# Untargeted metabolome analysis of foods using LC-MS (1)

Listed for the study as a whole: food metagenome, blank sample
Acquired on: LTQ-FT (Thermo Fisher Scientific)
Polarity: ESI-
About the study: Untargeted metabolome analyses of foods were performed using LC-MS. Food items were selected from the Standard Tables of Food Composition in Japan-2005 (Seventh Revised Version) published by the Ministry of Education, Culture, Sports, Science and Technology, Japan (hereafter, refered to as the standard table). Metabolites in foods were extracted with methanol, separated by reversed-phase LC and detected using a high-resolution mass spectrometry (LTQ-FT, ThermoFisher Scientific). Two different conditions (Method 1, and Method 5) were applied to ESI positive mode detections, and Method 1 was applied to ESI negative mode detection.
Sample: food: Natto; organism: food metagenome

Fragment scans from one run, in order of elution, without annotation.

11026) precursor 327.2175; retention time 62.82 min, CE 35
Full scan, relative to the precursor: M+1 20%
peak 171.073 I=2
peak 183.201 I=1
peak 195.169 I=13
peak 201.127 I=4
peak 221.220 I=11
peak 233.158 I=2
peak 239.156 I=95
peak 251.224 I=2
peak 273.324 I=3
peak 291.260 I=100
peak 293.280 I=1
peak 295.152 I=1
peak 296.315 I=1
peak 306.230 I=2
peak 308.693 I=2
peak 309.368 I=37

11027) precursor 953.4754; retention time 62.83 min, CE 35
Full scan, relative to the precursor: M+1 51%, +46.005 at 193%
peak 449.506 I=12
peak 450.541 I=9
peak 469.450 I=28
peak 470.483 I=9
peak 537.458 I=52
peak 538.576 I=19
peak 609.349 I=26
peak 610.349 I=13
peak 627.403 I=40
peak 628.370 I=17
peak 745.458 I=28
peak 746.454 I=13
peak 807.483 I=24
peak 808.439 I=16
peak 891.412 I=28
peak 892.559 I=19
peak 935.503 I=100
peak 936.548 I=58

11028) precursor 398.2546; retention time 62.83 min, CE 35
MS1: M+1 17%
peak 226.115 I=2
peak 311.326 I=3
peak 350.351 I=1
peak 368.280 I=100
peak 380.323 I=7

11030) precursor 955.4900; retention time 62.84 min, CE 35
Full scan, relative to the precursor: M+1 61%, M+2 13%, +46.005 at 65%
peak 465.435 I=89
peak 470.490 I=14
peak 479.430 I=14
peak 523.394 I=53
peak 537.447 I=12
peak 538.495 I=46
peak 595.346 I=54
peak 610.570 I=12
peak 613.492 I=29
peak 628.438 I=16
peak 731.475 I=25
peak 746.495 I=22
peak 793.642 I=28
peak 808.510 I=22
peak 892.310 I=25
peak 893.420 I=35
peak 936.468 I=100
peak 937.401 I=93

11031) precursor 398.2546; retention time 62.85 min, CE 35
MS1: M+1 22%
peak 226.200 I=2
peak 300.275 I=1
peak 311.311 I=4
peak 350.281 I=1
peak 368.292 I=100
peak 380.405 I=7

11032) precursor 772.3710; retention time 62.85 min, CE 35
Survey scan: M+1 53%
peak 261.162 I=59
peak 276.147 I=23
peak 295.178 I=7
peak 347.241 I=12
peak 363.206 I=7
peak 391.288 I=8
peak 408.342 I=21
peak 539.263 I=9
peak 540.354 I=10
peak 555.375 I=62
peak 610.274 I=17
peak 656.419 I=9
peak 685.428 I=37
peak 687.365 I=100
peak 700.461 I=29
peak 728.081 I=14
peak 728.715 I=9
peak 754.490 I=17

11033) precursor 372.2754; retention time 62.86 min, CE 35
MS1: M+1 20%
peak 170.106 I=3
peak 212.129 I=5
peak 243.169 I=3
peak 292.336 I=5
peak 295.314 I=4
peak 297.319 I=6
peak 308.339 I=5
peak 309.288 I=3
peak 311.319 I=3
peak 324.284 I=5
peak 326.292 I=100
peak 328.408 I=66
peak 335.887 I=3
peak 342.220 I=8
peak 352.253 I=4
peak 353.223 I=5
peak 354.315 I=52
peak 355.171 I=3

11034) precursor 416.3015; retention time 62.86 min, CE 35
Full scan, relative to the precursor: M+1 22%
peak 315.338 I=1
peak 372.374 I=100
peak 373.362 I=24

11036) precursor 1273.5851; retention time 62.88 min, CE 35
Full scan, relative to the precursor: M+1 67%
peak 749.465 I=11
peak 845.379 I=14
peak 863.540 I=19
peak 881.500 I=16
peak 923.565 I=28
peak 967.550 I=31
peak 989.628 I=15
peak 1007.474 I=25
peak 1009.308 I=23
peak 1025.527 I=49
peak 1043.471 I=46
peak 1051.417 I=14
peak 1061.410 I=18
peak 1067.571 I=16
peak 1085.414 I=28
peak 1093.562 I=36
peak 1213.552 I=18
peak 1231.505 I=100

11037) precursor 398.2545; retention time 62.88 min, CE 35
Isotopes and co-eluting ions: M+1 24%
peak 226.262 I=2
peak 311.307 I=3
peak 368.312 I=100
peak 380.363 I=8

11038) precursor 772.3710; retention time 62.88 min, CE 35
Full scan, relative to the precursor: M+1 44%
peak 261.175 I=75
peak 276.099 I=22
peak 294.970 I=9
peak 347.318 I=9
peak 391.199 I=7
peak 392.259 I=8
peak 408.292 I=21
peak 539.259 I=15
peak 540.409 I=13
peak 555.442 I=47
peak 610.369 I=21
peak 656.511 I=9
peak 685.406 I=50
peak 687.447 I=100
peak 688.518 I=12
peak 700.463 I=20
peak 728.546 I=12
peak 754.399 I=20

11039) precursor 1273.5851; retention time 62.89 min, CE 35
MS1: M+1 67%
peak 863.482 I=15
peak 881.516 I=16
peak 923.405 I=23
peak 967.378 I=33
peak 968.593 I=15
peak 1007.592 I=20
peak 1008.558 I=18
peak 1025.541 I=57
peak 1026.631 I=28
peak 1043.506 I=50
peak 1044.589 I=19
peak 1067.456 I=19
peak 1085.449 I=28
peak 1093.478 I=25
peak 1094.545 I=19
peak 1214.495 I=15
peak 1231.534 I=100
peak 1232.497 I=70

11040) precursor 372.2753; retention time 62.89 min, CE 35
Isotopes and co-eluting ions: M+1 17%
peak 127.983 I=3
peak 167.865 I=3
peak 170.011 I=4
peak 212.107 I=3
peak 226.269 I=5
peak 280.295 I=2
peak 292.071 I=3
peak 297.280 I=3
peak 308.331 I=4
peak 311.372 I=6
peak 312.327 I=2
peak 326.342 I=100
peak 327.687 I=11
peak 342.303 I=7
peak 351.380 I=4
peak 352.343 I=3
peak 353.362 I=7
peak 354.272 I=41

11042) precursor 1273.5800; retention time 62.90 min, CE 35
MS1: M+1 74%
peak 845.519 I=8
peak 863.527 I=19
peak 881.431 I=14
peak 923.413 I=27
peak 967.488 I=38
peak 989.500 I=11
peak 1007.524 I=21
peak 1009.354 I=11
peak 1025.461 I=66
peak 1043.408 I=59
peak 1061.590 I=11
peak 1067.402 I=17
peak 1085.463 I=29
peak 1093.526 I=28
peak 1111.475 I=10
peak 1189.654 I=11
peak 1213.493 I=14
peak 1231.641 I=100

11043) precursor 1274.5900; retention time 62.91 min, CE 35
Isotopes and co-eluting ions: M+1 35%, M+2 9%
peak 863.343 I=23
peak 881.436 I=21
peak 923.527 I=29
peak 967.482 I=23
peak 968.428 I=20
peak 1007.469 I=23
peak 1009.459 I=16
peak 1025.528 I=63
peak 1026.638 I=36
peak 1043.494 I=56
peak 1044.575 I=28
peak 1067.451 I=18
peak 1085.379 I=41
peak 1086.542 I=15
peak 1093.425 I=33
peak 1213.494 I=17
peak 1231.556 I=100
peak 1232.583 I=55

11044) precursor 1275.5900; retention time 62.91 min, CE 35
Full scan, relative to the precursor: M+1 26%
peak 864.398 I=17
peak 924.436 I=28
peak 968.564 I=26
peak 1008.510 I=27
peak 1009.517 I=15
peak 1010.493 I=15
peak 1025.750 I=19
peak 1026.534 I=42
peak 1027.523 I=22
peak 1044.552 I=37
peak 1045.507 I=15
peak 1068.459 I=18
peak 1086.507 I=27
peak 1087.472 I=13
peak 1094.532 I=30
peak 1214.554 I=16
peak 1232.345 I=100
peak 1233.490 I=48

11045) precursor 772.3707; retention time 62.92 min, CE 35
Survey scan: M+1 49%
peak 261.218 I=85
peak 276.111 I=40
peak 347.333 I=14
peak 391.269 I=9
peak 392.264 I=12
peak 408.385 I=38
peak 538.373 I=9
peak 539.306 I=7
peak 555.331 I=87
peak 610.280 I=20
peak 656.457 I=9
peak 685.430 I=54
peak 687.445 I=100
peak 688.560 I=8
peak 700.384 I=40
peak 728.465 I=29
peak 753.231 I=7
peak 754.506 I=16

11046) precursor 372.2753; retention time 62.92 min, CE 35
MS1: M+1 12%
peak 128.064 I=3
peak 145.887 I=6
peak 167.899 I=2
peak 181.199 I=4
peak 212.139 I=3
peak 216.082 I=4
peak 226.216 I=5
peak 243.213 I=7
peak 285.296 I=2
peak 295.249 I=2
peak 297.250 I=5
peak 308.380 I=7
peak 311.339 I=5
peak 324.297 I=2
peak 326.299 I=100
peak 327.784 I=11
peak 342.354 I=9
peak 353.685 I=8

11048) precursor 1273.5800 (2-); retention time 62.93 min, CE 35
peak 749.491 I=8
peak 863.430 I=16
peak 877.510 I=7
peak 881.635 I=10
peak 923.582 I=17
peak 967.569 I=26
peak 989.529 I=10
peak 1007.496 I=14
peak 1009.335 I=15
peak 1025.524 I=47
peak 1043.496 I=53
peak 1051.577 I=11
peak 1061.588 I=14
peak 1067.562 I=14
peak 1085.410 I=21
peak 1093.553 I=18
peak 1189.727 I=7
peak 1231.606 I=100

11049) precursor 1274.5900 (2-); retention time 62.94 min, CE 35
peak 863.551 I=14
peak 881.414 I=14
peak 923.456 I=29
peak 967.496 I=22
peak 968.500 I=12
peak 1007.494 I=26
peak 1009.526 I=16
peak 1025.511 I=64
peak 1026.517 I=28
peak 1043.561 I=46
peak 1044.506 I=25
peak 1061.545 I=13
peak 1067.449 I=13
peak 1085.405 I=35
peak 1093.550 I=22
peak 1213.525 I=15
peak 1231.537 I=100
peak 1232.489 I=52

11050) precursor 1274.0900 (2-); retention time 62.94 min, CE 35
peak 863.441 I=22
peak 881.413 I=15
peak 923.486 I=17
peak 967.366 I=27
peak 989.569 I=9
peak 1007.465 I=23
peak 1009.431 I=8
peak 1025.512 I=69
peak 1043.515 I=53
peak 1061.539 I=15
peak 1067.383 I=15
peak 1085.433 I=34
peak 1093.508 I=35
peak 1111.425 I=8
peak 1127.503 I=9
peak 1213.592 I=14
peak 1231.504 I=100
peak 1232.691 I=20

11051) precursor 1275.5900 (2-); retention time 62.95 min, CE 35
peak 924.501 I=34
peak 968.463 I=46
peak 1008.492 I=18
peak 1009.656 I=22
peak 1010.401 I=20
peak 1025.480 I=20
peak 1026.522 I=82
peak 1044.556 I=63
peak 1045.588 I=23
peak 1068.560 I=25
peak 1086.558 I=45
peak 1087.403 I=19
peak 1093.478 I=21
peak 1094.576 I=47
peak 1214.480 I=22
peak 1231.711 I=31
peak 1232.594 I=100
peak 1233.585 I=62

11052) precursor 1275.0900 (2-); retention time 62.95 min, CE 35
peak 864.408 I=15
peak 924.386 I=20
peak 968.493 I=23
peak 1008.627 I=21
peak 1025.495 I=17
peak 1026.591 I=44
peak 1043.481 I=21
peak 1044.457 I=48
peak 1068.432 I=15
peak 1085.816 I=14
peak 1086.555 I=26
peak 1093.590 I=17
peak 1094.543 I=30
peak 1214.587 I=15
peak 1231.597 I=47
peak 1232.555 I=100
peak 1891.272 I=15
peak 1988.886 I=38

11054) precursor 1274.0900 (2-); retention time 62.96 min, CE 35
peak 863.505 I=15
peak 881.513 I=10
peak 923.464 I=33
peak 965.345 I=10
peak 967.406 I=30
peak 989.519 I=14
peak 1007.419 I=28
peak 1009.499 I=14
peak 1025.524 I=59
peak 1043.462 I=56
peak 1051.580 I=10
peak 1061.622 I=13
peak 1067.403 I=17
peak 1085.470 I=32
peak 1093.567 I=33
peak 1213.601 I=17
peak 1231.532 I=100
peak 1232.655 I=15

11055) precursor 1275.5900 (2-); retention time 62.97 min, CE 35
peak 923.893 I=12
peak 968.455 I=27
peak 1008.386 I=15
peak 1009.415 I=16
peak 1026.596 I=43
peak 1027.635 I=12
peak 1043.512 I=14
peak 1044.536 I=35
peak 1045.582 I=12
peak 1062.416 I=14
peak 1068.564 I=15
peak 1086.458 I=24
peak 1094.616 I=21
peak 1214.526 I=13
peak 1231.934 I=22
peak 1232.586 I=75
peak 1233.546 I=34
peak 1996.693 I=100

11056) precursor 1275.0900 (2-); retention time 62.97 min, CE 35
peak 864.498 I=14
peak 924.499 I=28
peak 968.528 I=29
peak 1008.478 I=19
peak 1010.471 I=16
peak 1025.571 I=37
peak 1026.558 I=48
peak 1043.582 I=30
peak 1044.523 I=42
peak 1052.424 I=17
peak 1085.471 I=17
peak 1086.452 I=38
peak 1093.712 I=22
peak 1094.604 I=24
peak 1214.636 I=18
peak 1231.530 I=51
peak 1232.514 I=100
peak 1233.652 I=19

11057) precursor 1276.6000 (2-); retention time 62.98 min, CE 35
peak 925.464 I=22
peak 969.517 I=27
peak 1009.527 I=21
peak 1011.384 I=17
peak 1026.419 I=17
peak 1027.487 I=49
peak 1028.464 I=19
peak 1044.708 I=23
peak 1045.583 I=53
peak 1046.667 I=13
peak 1069.464 I=18
peak 1086.674 I=18
peak 1087.575 I=32
peak 1095.561 I=22
peak 1215.483 I=14
peak 1232.913 I=27
peak 1233.610 I=100
peak 1234.595 I=34

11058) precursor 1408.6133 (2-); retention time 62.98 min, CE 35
peak 920.464 I=37
peak 1047.693 I=27
peak 1226.389 I=31
peak 1362.415 I=29
peak 1856.103 I=44
peak 1883.815 I=26
peak 1899.755 I=29
peak 1932.685 I=39
peak 1935.793 I=44
peak 1949.322 I=51
peak 1960.864 I=37
peak 1965.681 I=26
peak 1977.619 I=24
peak 1988.525 I=45
peak 1989.749 I=54
peak 1993.277 I=37
peak 1994.580 I=25
peak 1996.899 I=100

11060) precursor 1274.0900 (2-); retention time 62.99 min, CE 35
peak 719.615 I=8
peak 827.551 I=15
peak 863.493 I=19
peak 881.449 I=15
peak 923.514 I=21
peak 967.445 I=42
peak 1007.426 I=30
peak 1009.492 I=21
peak 1025.418 I=67
peak 1026.587 I=16
peak 1043.448 I=54
peak 1061.582 I=9
peak 1067.551 I=25
peak 1085.445 I=33
peak 1093.498 I=41
peak 1213.616 I=18
peak 1231.522 I=100
peak 1232.636 I=16

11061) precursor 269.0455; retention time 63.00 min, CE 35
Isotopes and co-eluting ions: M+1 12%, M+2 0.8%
peak 134.958 I=9
peak 156.994 I=9
peak 159.128 I=9
peak 169.029 I=19
peak 180.077 I=34
peak 181.064 I=87
peak 183.087 I=22
peak 196.120 I=41
peak 197.103 I=48
peak 199.038 I=22
peak 201.105 I=75
peak 212.999 I=18
peak 224.051 I=53
peak 225.073 I=100
peak 226.016 I=7
peak 227.123 I=16
peak 240.100 I=11
peak 241.100 I=42

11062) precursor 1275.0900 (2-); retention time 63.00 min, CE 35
peak 923.425 I=16
peak 924.427 I=18
peak 968.388 I=22
peak 1009.506 I=12
peak 1025.531 I=31
peak 1026.488 I=34
peak 1043.532 I=29
peak 1044.494 I=32
peak 1068.414 I=19
peak 1085.472 I=12
peak 1086.503 I=26
peak 1093.371 I=12
peak 1094.473 I=23
peak 1214.389 I=12
peak 1231.638 I=48
peak 1232.576 I=100
peak 1233.660 I=12
peak 1959.505 I=55

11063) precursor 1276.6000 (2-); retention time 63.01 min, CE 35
peak 925.603 I=16
peak 969.535 I=19
peak 1009.616 I=21
peak 1011.543 I=13
peak 1026.677 I=25
peak 1027.519 I=39
peak 1028.448 I=14
peak 1044.475 I=13
peak 1045.560 I=46
peak 1046.573 I=17
peak 1069.442 I=20
peak 1087.601 I=25
peak 1095.505 I=27
peak 1096.583 I=13
peak 1215.762 I=23
peak 1232.870 I=20
peak 1233.562 I=100
peak 1234.638 I=54

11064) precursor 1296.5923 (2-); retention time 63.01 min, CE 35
peak 456.143 I=24
peak 855.634 I=18
peak 952.456 I=18
peak 1073.745 I=15
peak 1117.150 I=11
peak 1132.943 I=13
peak 1177.348 I=30
peak 1234.998 I=12
peak 1252.442 I=51
peak 1266.617 I=39
peak 1272.025 I=13
peak 1278.932 I=100
peak 1916.969 I=25
peak 1922.471 I=12
peak 1937.828 I=11
peak 1945.428 I=17
peak 1975.312 I=52
peak 1988.328 I=12

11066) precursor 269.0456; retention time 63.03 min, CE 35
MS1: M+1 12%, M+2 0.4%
peak 133.032 I=12
peak 157.001 I=9
peak 169.071 I=23
peak 180.071 I=26
peak 181.105 I=67
peak 182.160 I=12
peak 183.086 I=22
peak 196.104 I=26
peak 197.027 I=34
peak 198.916 I=19
peak 201.141 I=75
peak 202.135 I=8
peak 213.139 I=23
peak 224.187 I=41
peak 225.109 I=100
peak 227.175 I=25
peak 240.057 I=14
peak 241.107 I=42

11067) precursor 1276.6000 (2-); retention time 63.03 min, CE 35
peak 865.509 I=18
peak 924.510 I=15
peak 925.491 I=18
peak 968.400 I=15
peak 969.507 I=25
peak 1009.566 I=24
peak 1010.450 I=16
peak 1026.566 I=21
peak 1027.525 I=51
peak 1028.611 I=18
peak 1044.661 I=23
peak 1045.562 I=47
peak 1046.651 I=24
peak 1087.506 I=33
peak 1095.480 I=19
peak 1232.521 I=17
peak 1233.575 I=100
peak 1234.596 I=51

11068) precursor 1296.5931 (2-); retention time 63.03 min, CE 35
peak 995.430 I=1
peak 1252.709 I=1
peak 1266.327 I=1
peak 1270.589 I=1
peak 1274.834 I=1
peak 1278.790 I=3
peak 1969.786 I=100
peak 1978.994 I=1
peak 1981.073 I=46

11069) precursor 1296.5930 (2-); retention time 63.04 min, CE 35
peak 1072.821 I=35
peak 1135.199 I=47
peak 1174.382 I=65
peak 1219.646 I=98
peak 1226.941 I=46
peak 1237.529 I=31
peak 1255.716 I=45
peak 1263.011 I=31
peak 1266.519 I=35
peak 1279.412 I=100
peak 1317.789 I=50
peak 1736.651 I=39
peak 1845.230 I=49
peak 1906.633 I=32
peak 1928.745 I=86
peak 1949.848 I=39
peak 1975.386 I=36
peak 1999.830 I=80

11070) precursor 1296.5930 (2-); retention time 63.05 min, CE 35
peak 539.337 I=24
peak 581.412 I=31
peak 1027.543 I=72
peak 1165.688 I=27
peak 1180.660 I=33
peak 1192.520 I=37
peak 1234.233 I=69
peak 1262.630 I=24
peak 1265.122 I=100
peak 1269.671 I=64
peak 1275.836 I=58
peak 1277.191 I=62
peak 1278.842 I=85
peak 1317.569 I=60
peak 1318.814 I=41
peak 1568.542 I=50
peak 1951.867 I=52
peak 1977.857 I=30

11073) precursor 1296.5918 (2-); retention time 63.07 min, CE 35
peak 666.871 I=28
peak 925.587 I=27
peak 953.128 I=29
peak 1036.570 I=56
peak 1116.816 I=29
peak 1157.191 I=100
peak 1162.047 I=46
peak 1234.075 I=80
peak 1264.479 I=29
peak 1266.799 I=31
peak 1273.560 I=32
peak 1274.468 I=33
peak 1278.416 I=43
peak 1317.703 I=41
peak 1318.727 I=41
peak 1743.927 I=38
peak 1972.566 I=40
peak 1984.455 I=50

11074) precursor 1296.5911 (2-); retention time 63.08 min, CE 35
peak 438.266 I=20
peak 810.227 I=22
peak 1069.608 I=22
peak 1108.618 I=17
peak 1135.594 I=22
peak 1182.507 I=28
peak 1235.085 I=18
peak 1237.623 I=48
peak 1253.904 I=32
peak 1266.849 I=63
peak 1267.688 I=21
peak 1275.545 I=23
peak 1279.200 I=100
peak 1891.041 I=17
peak 1956.998 I=16
peak 1966.642 I=39
peak 1985.288 I=100
peak 1986.183 I=17

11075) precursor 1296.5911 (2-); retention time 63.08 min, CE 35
peak 563.142 I=23
peak 706.606 I=35
peak 925.562 I=30
peak 970.641 I=19
peak 989.725 I=20
peak 996.745 I=35
peak 1064.715 I=19
peak 1092.010 I=26
peak 1131.559 I=22
peak 1212.950 I=32
peak 1224.921 I=20
peak 1233.904 I=23
peak 1236.378 I=76
peak 1274.390 I=100
peak 1275.450 I=35
peak 1277.641 I=87
peak 1278.555 I=67
peak 1315.663 I=20

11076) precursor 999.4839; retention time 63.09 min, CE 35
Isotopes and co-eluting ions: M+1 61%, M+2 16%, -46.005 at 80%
peak 475.460 I=21
peak 541.433 I=27
peak 619.409 I=17
peak 631.503 I=36
peak 639.518 I=44
peak 672.341 I=65
peak 673.607 I=49
peak 729.639 I=45
peak 772.675 I=19
peak 855.764 I=16
peak 895.649 I=18
peak 917.468 I=100
peak 937.396 I=22
peak 955.675 I=20
peak 957.802 I=45
peak 969.434 I=18
peak 977.649 I=46
peak 981.766 I=53

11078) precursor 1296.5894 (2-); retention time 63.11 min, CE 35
peak 1068.700 I=19
peak 1072.615 I=19
peak 1116.551 I=29
peak 1153.067 I=14
peak 1168.128 I=12
peak 1171.130 I=19
peak 1212.926 I=36
peak 1234.075 I=20
peak 1265.908 I=19
peak 1266.735 I=25
peak 1273.914 I=90
peak 1275.048 I=49
peak 1275.791 I=24
peak 1276.708 I=14
peak 1277.704 I=100
peak 1278.476 I=25
peak 1317.547 I=38
peak 1367.102 I=12

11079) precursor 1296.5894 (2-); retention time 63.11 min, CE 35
peak 693.898 I=15
peak 802.296 I=23
peak 933.921 I=13
peak 995.294 I=13
peak 1036.793 I=14
peak 1084.572 I=20
peak 1121.405 I=14
peak 1182.716 I=25
peak 1183.956 I=22
peak 1237.953 I=24
peak 1239.451 I=32
peak 1250.365 I=12
peak 1262.896 I=15
peak 1267.971 I=13
peak 1270.812 I=25
peak 1278.478 I=11
peak 1279.484 I=58
peak 1994.277 I=100

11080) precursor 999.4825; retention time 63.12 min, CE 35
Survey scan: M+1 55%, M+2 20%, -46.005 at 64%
peak 303.254 I=3
peak 375.108 I=5
peak 538.420 I=11
peak 597.068 I=5
peak 600.548 I=8
peak 639.568 I=3
peak 737.707 I=9
peak 749.230 I=12
peak 751.483 I=7
peak 853.682 I=4
peak 881.362 I=7
peak 884.568 I=10
peak 895.569 I=8
peak 935.939 I=8
peak 939.802 I=5
peak 957.780 I=4
peak 969.826 I=7
peak 981.478 I=100

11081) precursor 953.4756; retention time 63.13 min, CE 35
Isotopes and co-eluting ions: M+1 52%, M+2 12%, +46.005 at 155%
peak 421.024 I=3
peak 437.248 I=3
peak 449.370 I=10
peak 465.255 I=4
peak 467.433 I=2
peak 469.460 I=29
peak 537.483 I=45
peak 565.522 I=7
peak 583.534 I=5
peak 609.441 I=15
peak 627.486 I=59
peak 645.476 I=4
peak 745.514 I=59
peak 763.537 I=10
peak 789.653 I=6
peak 807.472 I=19
peak 891.494 I=58
peak 935.421 I=100

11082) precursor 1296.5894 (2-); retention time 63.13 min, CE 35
peak 627.155 I=53
peak 953.360 I=41
peak 973.534 I=60
peak 1006.851 I=55
peak 1048.250 I=53
peak 1055.777 I=97
peak 1078.519 I=36
peak 1084.782 I=80
peak 1154.516 I=100
peak 1164.098 I=36
peak 1166.284 I=42
peak 1193.905 I=63
peak 1205.363 I=70
peak 1234.733 I=43
peak 1237.565 I=44
peak 1247.141 I=40
peak 1279.865 I=37
peak 1981.833 I=57

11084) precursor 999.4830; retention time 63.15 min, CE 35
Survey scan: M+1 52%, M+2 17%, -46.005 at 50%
peak 473.325 I=80
peak 541.469 I=100
peak 641.488 I=13
peak 703.674 I=18
peak 749.550 I=18
peak 788.348 I=29
peak 840.665 I=15
peak 935.837 I=77
peak 949.808 I=19
peak 981.468 I=79
peak 984.371 I=23

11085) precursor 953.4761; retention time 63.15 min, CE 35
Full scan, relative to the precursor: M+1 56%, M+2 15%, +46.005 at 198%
peak 437.305 I=4
peak 449.527 I=11
peak 469.393 I=22
peak 509.285 I=2
peak 537.465 I=45
peak 565.421 I=3
peak 583.731 I=2
peak 609.392 I=17
peak 627.460 I=40
peak 645.328 I=3
peak 745.518 I=52
peak 763.422 I=11
peak 789.466 I=5
peak 807.503 I=20
peak 891.422 I=51
peak 893.629 I=2
peak 909.554 I=2
peak 935.412 I=100

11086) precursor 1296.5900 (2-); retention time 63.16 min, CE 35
peak 604.486 I=22
peak 701.368 I=41
peak 1117.513 I=82
peak 1181.589 I=21
peak 1184.095 I=20
peak 1208.992 I=21
peak 1223.575 I=33
peak 1235.563 I=22
peak 1237.825 I=29
peak 1253.697 I=57
peak 1259.563 I=37
peak 1261.863 I=24
peak 1265.870 I=23
peak 1267.957 I=49
peak 1279.471 I=100
peak 1280.477 I=46
peak 1321.552 I=18
peak 1999.542 I=22

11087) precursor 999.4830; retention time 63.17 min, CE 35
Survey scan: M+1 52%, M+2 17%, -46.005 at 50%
peak 456.362 I=27
peak 463.252 I=54
peak 588.560 I=18
peak 615.677 I=27
peak 623.212 I=20
peak 626.422 I=21
peak 640.747 I=23
peak 656.430 I=24
peak 659.390 I=34
peak 739.636 I=19
peak 762.379 I=14
peak 855.937 I=69
peak 895.447 I=18
peak 928.136 I=26
peak 939.091 I=100
peak 956.696 I=51
peak 982.629 I=62
peak 983.551 I=46

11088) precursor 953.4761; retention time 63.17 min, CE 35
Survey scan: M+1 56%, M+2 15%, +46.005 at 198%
peak 449.459 I=13
peak 469.433 I=34
peak 470.423 I=8
peak 537.435 I=42
peak 538.461 I=15
peak 609.458 I=21
peak 610.417 I=6
peak 627.426 I=55
peak 628.529 I=18
peak 745.427 I=47
peak 746.539 I=22
peak 763.430 I=11
peak 807.463 I=18
peak 808.470 I=7
peak 891.521 I=63
peak 892.439 I=26
peak 935.459 I=100
peak 936.566 I=40

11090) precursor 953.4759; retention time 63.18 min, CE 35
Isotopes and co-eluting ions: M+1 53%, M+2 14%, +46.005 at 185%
peak 405.428 I=2
peak 449.459 I=19
peak 465.136 I=6
peak 467.351 I=2
peak 469.459 I=22
peak 509.480 I=4
peak 537.504 I=57
peak 565.416 I=5
peak 583.162 I=2
peak 609.345 I=19
peak 627.510 I=53
peak 645.552 I=3
peak 745.532 I=52
peak 763.484 I=18
peak 789.527 I=6
peak 807.491 I=21
peak 891.411 I=59
peak 935.420 I=100

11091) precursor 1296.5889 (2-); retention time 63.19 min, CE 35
peak 1035.404 I=35
peak 1070.478 I=25
peak 1101.492 I=29
peak 1149.548 I=22
peak 1182.495 I=34
peak 1201.198 I=21
peak 1225.179 I=18
peak 1247.341 I=51
peak 1252.056 I=33
peak 1253.748 I=33
peak 1262.817 I=23
peak 1267.569 I=28
peak 1273.303 I=18
peak 1276.056 I=56
peak 1279.447 I=100
peak 1282.291 I=24
peak 1382.526 I=33
peak 1440.544 I=27

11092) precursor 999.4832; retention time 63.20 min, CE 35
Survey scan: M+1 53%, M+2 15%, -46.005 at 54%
peak 388.395 I=12
peak 408.379 I=39
peak 441.093 I=10
peak 475.540 I=19
peak 544.443 I=39
peak 560.313 I=10
peak 643.649 I=7
peak 658.490 I=8
peak 667.776 I=13
peak 750.854 I=14
peak 768.552 I=59
peak 792.275 I=100
peak 852.594 I=15
peak 895.214 I=54
peak 896.619 I=55
peak 957.431 I=45
peak 964.375 I=23
peak 982.398 I=41

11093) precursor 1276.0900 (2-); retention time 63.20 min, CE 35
peak 925.563 I=26
peak 968.525 I=16
peak 969.640 I=21
peak 1008.670 I=17
peak 1009.698 I=14
peak 1026.616 I=23
peak 1027.545 I=39
peak 1044.518 I=21
peak 1045.542 I=42
peak 1063.558 I=13
peak 1086.456 I=18
peak 1087.581 I=25
peak 1095.552 I=21
peak 1231.588 I=11
peak 1232.712 I=41
peak 1233.560 I=100
peak 1234.554 I=20
peak 1987.784 I=12

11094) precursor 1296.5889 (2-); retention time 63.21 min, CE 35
peak 541.680 I=19
peak 878.514 I=21
peak 922.652 I=23
peak 926.615 I=20
peak 927.895 I=24
peak 1014.006 I=23
peak 1068.774 I=23
peak 1111.695 I=21
peak 1169.408 I=27
peak 1178.651 I=22
peak 1244.520 I=63
peak 1253.500 I=26
peak 1268.542 I=24
peak 1269.166 I=21
peak 1275.514 I=100
peak 1279.780 I=46
peak 1280.536 I=28
peak 1281.513 I=25

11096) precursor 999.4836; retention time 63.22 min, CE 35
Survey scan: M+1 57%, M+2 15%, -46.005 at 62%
peak 429.706 I=7
peak 609.904 I=20
peak 626.490 I=23
peak 629.431 I=9
peak 649.402 I=11
peak 680.441 I=8
peak 718.489 I=35
peak 728.457 I=23
peak 734.302 I=100
peak 767.637 I=12
peak 827.540 I=31
peak 856.544 I=76
peak 893.372 I=63
peak 955.420 I=11
peak 956.624 I=11
peak 964.760 I=12
peak 982.665 I=16
peak 983.630 I=15

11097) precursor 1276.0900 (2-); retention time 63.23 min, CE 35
peak 924.444 I=11
peak 925.462 I=16
peak 967.520 I=10
peak 968.509 I=12
peak 969.545 I=18
peak 1008.416 I=11
peak 1009.459 I=24
peak 1026.700 I=18
peak 1027.536 I=39
peak 1044.695 I=23
peak 1045.521 I=40
peak 1087.615 I=18
peak 1094.790 I=15
peak 1095.572 I=22
peak 1231.526 I=12
peak 1232.707 I=48
peak 1233.544 I=100
peak 1234.569 I=16

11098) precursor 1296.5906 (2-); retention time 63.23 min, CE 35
peak 581.671 I=27
peak 840.417 I=55
peak 1090.999 I=35
peak 1135.618 I=44
peak 1140.989 I=49
peak 1172.727 I=38
peak 1183.797 I=44
peak 1199.774 I=33
peak 1203.899 I=100
peak 1222.249 I=36
peak 1253.997 I=40
peak 1260.450 I=34
peak 1267.716 I=29
peak 1275.718 I=36
peak 1278.919 I=32
peak 1279.942 I=86
peak 1280.915 I=73
peak 1851.368 I=34
